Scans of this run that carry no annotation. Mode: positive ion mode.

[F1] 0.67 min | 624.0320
(622.0287 999);
(558.0146 41);
(540.0071 132);
(477.9886 62)

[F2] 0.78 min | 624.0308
(622.0286 999);
(558.0200 92);
(540.0050 160);
(477.9880 67);
(475.9919 56);
(393.9668 50)

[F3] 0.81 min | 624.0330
(622.0285 999);
(558.0151 42);
(540.0037 117);
(477.9878 79)

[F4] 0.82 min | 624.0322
(622.0282 999);
(558.0157 62);
(540.0052 135);
(477.9878 62);
(393.9692 48)

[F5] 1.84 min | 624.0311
(622.0287 999);
(558.0150 47);
(540.0059 101);
(477.9883 48);
(393.9691 41)

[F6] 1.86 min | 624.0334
(622.0284 999);
(558.0157 47);
(540.0051 168);
(477.9857 105);
(475.9919 41);
(393.9671 60);
(331.9556 40)

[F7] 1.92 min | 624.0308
(622.0289 999);
(558.0128 67);
(540.0052 187);
(477.9866 70);
(475.9943 50);
(393.9681 56)

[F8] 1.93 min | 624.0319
(622.0286 999);
(558.0145 54);
(540.0051 130);
(477.9871 68);
(393.9661 55)

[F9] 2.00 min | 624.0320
(622.0294 999);
(558.0140 51);
(540.0065 189);
(477.9865 81);
(393.9678 48)

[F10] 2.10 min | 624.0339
(622.0284 999);
(558.0161 61);
(540.0032 168);
(477.9865 61);
(475.9912 49);
(393.9680 59)

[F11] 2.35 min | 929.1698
(543.2450 93);
(309.1495 290);
(308.1465 999);
(110.0951 107);
(93.0712 73)

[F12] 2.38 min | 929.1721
(309.1488 247);
(308.1473 999);
(181.0505 49);
(110.0938 159)

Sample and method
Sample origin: Capsicum annuum
MS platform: maXis
Material: stem
Method: maXis QTOF, C18, positive mode
Project: 3D Nightshade MaXis
Accession: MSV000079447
